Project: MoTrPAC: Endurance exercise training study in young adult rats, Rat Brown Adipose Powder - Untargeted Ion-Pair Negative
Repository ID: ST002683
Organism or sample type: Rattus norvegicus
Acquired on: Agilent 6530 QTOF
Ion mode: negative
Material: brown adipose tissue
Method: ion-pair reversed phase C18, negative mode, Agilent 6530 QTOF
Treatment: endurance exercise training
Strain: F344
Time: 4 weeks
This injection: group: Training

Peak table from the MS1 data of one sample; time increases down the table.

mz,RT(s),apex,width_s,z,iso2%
1014.138,430,2.4e3,8,-,-
1086.134,430,2.3e3,10,-,-
766.087,430,2.2e3,11,-,-
657.992,430,2.2e3,8,-,-
1012.631,431,1.0e4,8,1,-
576.031,431,8.0e3,9,1,-
726.099,431,7.9e3,11,1,-
673.093,431,4.7e3,9,-,-
681.077,431,3.1e3,8,-,-
960.592,431,2.5e3,7,2,-
952.108,431,2.5e3,8,-,-
774.100,432,4.3e3,9,-,-
963.154,432,2.8e3,7,-,-
778.042,432,2.2e3,10,-,-
356.060,433,5.2e3,6,-,-
408.012,433,3.7e3,7,-,-
1013.133,434,8.5e3,8,-,-
700.075,434,3.9e3,9,-,-
620.053,434,3.5e3,8,2,-
951.606,434,3.0e3,8,-,-
673.594,434,3.0e3,9,-,-
655.994,434,2.9e3,11,-,-
982.152,434,2.5e3,8,1,-
943.623,434,2.3e3,6,2,-
718.023,434,2.2e3,11,-,-
782.060,435,1.1e4,11,-,-
1015.639,435,9.7e3,8,2,-
698.078,435,9.1e3,10,-,-
638.024,435,8.2e3,10,1,-
954.615,435,6.4e3,9,2,-
793.171,435,5.0e3,12,1,-
1064.627,435,4.6e3,9,2,-
603.049,435,4.5e3,11,1,-
559.027,435,4.3e3,10,-,-
1023.622,435,4.1e3,9,2,-
578.026,435,4.1e3,10,1,-
551.045,435,3.2e3,4,-,-
856.100,435,3.1e3,5,-,-
962.597,435,3.1e3,8,2,-
319.044,435,3.0e3,7,-,-
800.025,435,2.3e3,7,1,-
196.896,435,2.2e3,9,-,-
720.054,436,1.1e4,6,1,38
726.043,436,4.8e3,6,-,-
802.029,436,4.0e3,6,-,-
119.947,436,3.6e3,6,-,-
772.100,436,3.5e3,5,-,-
880.031,436,2.9e3,6,-,-
842.072,436,2.6e3,5,-,-
660.010,436,2.2e3,5,-,-
804.042,437,3.4e3,6,-,-
692.114,438,3.8e3,5,-,-
328.059,438,3.0e3,15,-,-
985.153,439,9.8e3,7,1,-
219.978,439,7.5e3,13,-,-
1007.136,439,6.7e3,5,1,-
425.974,440,4.0e3,11,-,-
301.981,440,3.1e3,13,-,-
222.953,440,2.9e3,8,-,-
404.048,441,4.5e3,7,-,-
383.984,441,3.1e3,15,-,-
429.012,441,2.9e3,8,-,-
343.970,441,2.7e3,13,-,-
143.992,442,7.4e3,13,-,-
407.022,442,4.8e3,8,-,-
426.028,442,3.8e3,12,-,-
344.025,442,3.1e3,8,-,-
215.922,442,3.0e3,12,-,-
1062.020,443,9.0e3,4,-,-
1008.012,443,7.9e3,3,-,-
966.002,443,5.3e3,3,-,-
131.946,443,3.0e3,10,-,-
119.036,443,3.0e3,12,-,-
805.984,443,2.8e3,4,-,-
505.001,444,8.5e3,13,1,-
387.027,444,6.5e3,13,-,-
400.980,444,3.4e3,11,-,-
556.970,444,3.2e3,32,-,-
223.020,444,3.2e3,14,-,-
598.958,444,3.1e3,13,-,-
469.029,444,3.0e3,14,-,-
562.987,444,2.3e3,7,-,-
305.024,445,7.8e3,14,1,-
173.014,445,3.2e3,31,-,-
483.964,445,2.9e3,25,-,-
117.930,445,2.8e3,9,-,-
511.013,445,2.3e3,9,-,-
402.988,445,2.3e3,12,-,-
340.996,446,9.0e3,15,-,-
480.986,446,6.5e3,13,-,-
358.948,446,4.8e3,15,-,-
99.927,446,4.2e3,27,-,-
587.002,446,4.1e3,11,-,-
532.994,446,3.9e3,10,-,-
526.977,446,3.3e3,18,-,-
482.983,446,3.1e3,7,-,-
468.958,446,3.0e3,7,-,-
347.012,446,2.9e3,12,-,-
310.954,446,2.7e3,12,-,-
507.976,446,2.7e3,12,-,-
